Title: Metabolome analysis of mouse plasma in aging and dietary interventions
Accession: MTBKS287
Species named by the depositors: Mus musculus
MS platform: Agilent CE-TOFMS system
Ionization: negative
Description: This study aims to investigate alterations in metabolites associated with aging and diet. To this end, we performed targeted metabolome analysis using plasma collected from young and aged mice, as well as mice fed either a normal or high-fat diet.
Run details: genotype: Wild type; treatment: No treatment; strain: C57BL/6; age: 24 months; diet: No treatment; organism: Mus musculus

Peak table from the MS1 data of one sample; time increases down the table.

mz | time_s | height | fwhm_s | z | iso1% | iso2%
59.762 | 670 | 1.1e4 | 5 | - | - | -
120.174 | 670 | 7.8e3 | 12 | - | - | -
59.843 | 671 | 9.0e3 | 6 | - | - | -
118.010 | 671 | 1.7e3 | 5 | - | - | -
61.610 | 671 | 1.7e3 | 5 | - | - | -
103.006 | 672 | 1.9e3 | 201 | - | - | -
137.048 | 672 | 1.7e3 | 9 | - | - | -
118.017 | 673 | 1.9e3 | 5 | - | - | -
61.309 | 673 | 2.1e3 | 7 | - | - | -
118.117 | 673 | 2.0e3 | 6 | - | - | -
58.973 | 674 | 4.6e3 | 6 | - | - | -
58.848 | 674 | 4.1e3 | 8 | - | - | -
121.279 | 674 | 2.1e3 | 6 | - | - | -
60.334 | 675 | 5.4e3 | 4 | - | - | -
124.036 | 675 | 2.2e3 | 25 | - | - | -
61.337 | 675 | 2.1e3 | 5 | - | - | -
194.989 | 675 | 1.6e3 | 9 | - | - | -
59.761 | 675 | 1.1e4 | 6 | - | - | -
120.908 | 675 | 2.7e3 | 13 | - | - | -
61.191 | 675 | 2.4e3 | 5 | - | - | -
92.219 | 676 | 3.8e3 | 7 | - | - | -
123.994 | 676 | 2.0e3 | 14 | - | - | -
118.288 | 677 | 2.2e3 | 9 | - | - | -
91.036 | 677 | 1.7e3 | 4 | - | - | -
60.089 | 678 | 1.0e4 | 9 | - | - | -
121.427 | 678 | 2.0e3 | 5 | - | - | -
682.023 | 678 | 1.7e3 | 17 | - | - | -
60.864 | 679 | 2.9e3 | 7 | - | - | -
61.227 | 679 | 2.3e3 | 7 | - | - | -
137.048 | 679 | 2.0e3 | 7 | - | - | -
121.651 | 679 | 1.7e3 | 8 | - | - | -
60.755 | 679 | 3.2e3 | 5 | - | - | -
118.503 | 679 | 2.0e3 | 9 | - | - | -
94.991 | 679 | 1.6e3 | 13 | - | - | -
60.185 | 680 | 7.1e3 | 12 | - | - | -
118.794 | 680 | 1.7e3 | 7 | - | - | -
61.830 | 680 | 1.5e3 | 5 | - | - | -
92.315 | 681 | 2.7e3 | 7 | - | - | -
121.471 | 681 | 1.8e3 | 9 | - | - | -
61.907 | 681 | 1.4e3 | 5 | - | - | -
60.791 | 682 | 2.9e3 | 6 | - | - | -
118.446 | 683 | 1.9e3 | 6 | - | - | -
150.045 | 683 | 1.5e3 | 56 | - | - | -
60.528 | 684 | 4.0e3 | 7 | - | - | -
60.113 | 685 | 8.8e3 | 7 | - | - | -
58.598 | 685 | 3.7e3 | 6 | - | - | -
61.492 | 685 | 1.8e3 | 4 | - | - | -
121.305 | 685 | 2.1e3 | 7 | - | - | -
142.975 | 686 | 2.5e3 | 8 | - | - | -
156.986 | 687 | 1.3e4 | 7 | - | - | -
60.642 | 687 | 3.5e3 | 5 | - | - | -
62.965 | 687 | 1.7e3 | 7 | - | - | -
78.959 | 687 | 1.4e4 | 6 | - | - | -
60.492 | 687 | 4.2e3 | 7 | - | - | -
129.967 | 687 | 2.4e3 | 6 | - | - | -
121.959 | 687 | 1.5e3 | 7 | - | - | -
60.167 | 689 | 7.3e3 | 31 | - | - | -
118.807 | 689 | 1.6e3 | 6 | - | - | -
92.134 | 689 | 9.2e3 | 5 | - | - | -
60.366 | 689 | 5.0e3 | 5 | - | - | -
60.393 | 689 | 4.8e3 | 6 | - | - | -
92.192 | 689 | 4.5e3 | 134 | - | - | -
58.901 | 689 | 4.2e3 | 5 | - | - | -
120.998 | 689 | 2.7e3 | 5 | - | - | -
131.036 | 690 | 3.6e3 | 3 | - | - | -
120.174 | 691 | 7.8e3 | 7 | - | - | -
58.732 | 691 | 4.3e3 | 6 | - | - | -
60.578 | 691 | 3.8e3 | 5 | - | - | -
60.900 | 691 | 2.8e3 | 5 | - | - | -
60.122 | 692 | 8.9e3 | 7 | - | - | -
152.060 | 692 | 1.9e3 | 5 | - | - | -
121.421 | 692 | 1.8e3 | 6 | - | - | -
61.834 | 693 | 1.5e3 | 6 | - | - | -
60.605 | 693 | 3.7e3 | 4 | - | - | -
94.992 | 693 | 1.6e3 | 14 | - | - | -
60.755 | 694 | 3.0e3 | 4 | - | - | -
58.524 | 694 | 2.8e3 | 6 | - | - | -
121.856 | 694 | 1.6e3 | 7 | - | - | -
59.980 | 695 | 1.3e4 | 6 | - | - | -
60.384 | 695 | 4.9e3 | 12 | - | - | -
124.036 | 695 | 2.3e3 | 7 | - | - | -
61.237 | 695 | 2.3e3 | 6 | - | - | -
61.337 | 695 | 2.0e3 | 3 | - | - | -
91.035 | 695 | 1.6e3 | 10 | - | - | -
61.629 | 695 | 1.6e3 | 5 | - | - | -
92.505 | 695 | 1.6e3 | 7 | - | - | -
60.221 | 696 | 6.3e3 | 6 | - | - | -
61.437 | 696 | 1.9e3 | 11 | - | - | -
60.687 | 697 | 3.5e3 | 6 | - | - | -
96.974 | 697 | 2.5e3 | 71 | - | - | -
682.022 | 697 | 1.5e3 | 10 | - | - | -
119.849 | 697 | 8.9e3 | 8 | - | - | -
59.951 | 698 | 7.8e3 | 6 | - | - | -
120.352 | 698 | 5.1e3 | 7 | - | - | -
61.273 | 699 | 2.1e3 | 4 | - | - | -
62.077 | 699 | 1.4e3 | 5 | - | - | -
92.148 | 699 | 9.3e3 | 20 | - | - | -
92.292 | 699 | 3.0e3 | 5 | - | - | -
118.402 | 699 | 1.9e3 | 5 | - | - | -
118.972 | 699 | 1.7e3 | 11 | - | - | -
144.992 | 700 | 1.9e3 | 9 | - | - | -
59.983 | 701 | 1.4e4 | 14 | - | - | -
92.214 | 701 | 3.8e3 | 15 | - | - | -
60.257 | 702 | 5.9e3 | 11 | - | - | -
118.073 | 702 | 1.8e3 | 5 | - | - | -
106.022 | 702 | 1.8e3 | 23 | - | - | -
120.192 | 703 | 7.7e3 | 4 | - | - | -
60.167 | 703 | 7.0e3 | 12 | - | - | -
60.212 | 703 | 6.2e3 | 5 | - | - | -
120.244 | 703 | 6.0e3 | 13 | - | - | -
75.980 | 703 | 2.5e3 | 135 | - | - | -
124.032 | 703 | 2.1e3 | 3 | - | - | -
61.807 | 703 | 1.5e3 | 5 | - | - | -
137.044 | 704 | 2.0e3 | 13 | - | - | -
61.528 | 704 | 1.8e3 | 8 | - | - | -
152.060 | 705 | 1.8e3 | 20 | - | - | -
144.997 | 705 | 1.7e3 | 20 | - | - | -
94.991 | 705 | 1.6e3 | 17 | - | - | -
92.134 | 705 | 9.0e3 | 6 | - | - | -
92.163 | 705 | 4.9e3 | 6 | - | - | -
60.809 | 705 | 2.9e3 | 5 | - | - | -
124.036 | 705 | 2.0e3 | 7 | - | - | -
118.756 | 705 | 1.9e3 | 5 | - | - | -
120.985 | 706 | 2.5e3 | 6 | - | - | -
150.044 | 706 | 1.6e3 | 26 | - | - | -
121.420 | 707 | 1.8e3 | 6 | - | - | -
60.130 | 707 | 8.8e3 | 6 | - | - | -
118.794 | 709 | 1.7e3 | 15 | - | - | -
119.874 | 709 | 8.1e3 | 10 | - | - | -
118.579 | 709 | 1.9e3 | 8 | - | - | -
106.018 | 709 | 1.6e3 | 9 | - | - | -
60.089 | 710 | 1.0e4 | 7 | - | - | -
120.174 | 711 | 7.9e3 | 13 | - | - | -
120.212 | 711 | 6.1e3 | 4 | - | - | -
60.746 | 711 | 3.0e3 | 4 | - | - | -
120.934 | 711 | 2.7e3 | 7 | - | - | -
118.832 | 711 | 1.6e3 | 7 | - | - | -
59.980 | 711 | 1.4e4 | 7 | - | - | -
58.857 | 711 | 4.2e3 | 6 | - | - | -
60.569 | 711 | 3.9e3 | 5 | - | - | -
118.503 | 711 | 1.9e3 | 6 | - | - | -
61.770 | 711 | 1.5e3 | 6 | - | - | -
61.186 | 712 | 2.5e3 | 5 | - | - | -
92.443 | 712 | 1.9e3 | 7 | - | - | -
61.246 | 713 | 2.4e3 | 7 | - | - | -
120.384 | 713 | 4.6e3 | 3 | - | - | -
58.848 | 713 | 4.2e3 | 5 | - | - | -
92.214 | 713 | 3.6e3 | 5 | - | - | -
77.024 | 713 | 1.5e3 | 7 | - | - | -
144.993 | 714 | 2.0e3 | 15 | - | - | -
123.994 | 714 | 1.8e3 | 5 | - | - | -
152.065 | 714 | 1.6e3 | 6 | - | - | -
60.900 | 715 | 2.7e3 | 5 | - | - | -
121.280 | 715 | 2.2e3 | 5 | - | - | -
91.039 | 715 | 1.9e3 | 10 | - | - | -
60.302 | 717 | 5.4e3 | 7 | - | - | -
120.237 | 718 | 5.7e3 | 4 | - | - | -
60.660 | 718 | 3.4e3 | 3 | - | - | -
61.437 | 718 | 2.2e3 | 9 | - | - | -
118.288 | 718 | 2.1e3 | 9 | - | - | -
121.420 | 718 | 2.0e3 | 11 | - | - | -
683.011 | 718 | 1.6e3 | 62 | - | - | -
121.331 | 719 | 2.1e3 | 7 | - | - | -
60.185 | 719 | 6.8e3 | 15 | - | - | -
61.565 | 719 | 1.8e3 | 7 | - | - | -
60.700 | 720 | 3.2e3 | 6 | - | - | -
121.254 | 720 | 2.2e3 | 5 | - | - | -
58.794 | 721 | 4.3e3 | 5 | - | - | -
120.902 | 721 | 2.6e3 | 7 | - | - | -
61.921 | 721 | 1.5e3 | 5 | - | - | -
152.061 | 721 | 1.4e3 | 8 | - | - | -
92.163 | 721 | 8.2e3 | 13 | - | - | -
58.759 | 721 | 4.2e3 | 5 | - | - | -
60.891 | 721 | 2.8e3 | 6 | - | - | -
118.629 | 722 | 1.9e3 | 6 | - | - | -
61.729 | 723 | 1.6e3 | 5 | - | - | -
61.793 | 723 | 1.5e3 | 4 | - | - | -
60.388 | 723 | 4.7e3 | 8 | - | - | -
62.029 | 723 | 2.6e3 | 9 | - | - | -
124.036 | 723 | 2.1e3 | 5 | - | - | -
61.766 | 723 | 1.6e3 | 6 | - | - | -
61.528 | 724 | 1.9e3 | 7 | - | - | -
62.067 | 724 | 1.5e3 | 9 | - | - | -
59.690 | 725 | 1.3e4 | 6 | - | - | -
682.012 | 725 | 4.4e3 | 19 | - | - | -
92.275 | 725 | 3.4e3 | 5 | - | - | -
60.719 | 725 | 3.1e3 | 7 | - | - | -
63.002 | 726 | 2.3e3 | 5 | - | - | -
60.384 | 727 | 4.9e3 | 7 | - | - | -
119.810 | 727 | 8.7e3 | 5 | - | - | -
92.270 | 727 | 3.0e3 | 7 | - | - | -
94.992 | 727 | 1.5e3 | 3 | - | - | -
120.768 | 728 | 2.9e3 | 7 | - | - | -
121.165 | 728 | 2.7e3 | 6 | - | - | -
118.928 | 729 | 1.9e3 | 7 | - | - | -
61.629 | 729 | 1.7e3 | 4 | - | - | -
60.284 | 729 | 5.6e3 | 8 | - | - | -
61.830 | 729 | 1.5e3 | 8 | - | - | -
119.982 | 730 | 6.7e3 | 5 | - | - | -
60.546 | 730 | 3.8e3 | 10 | - | - | -
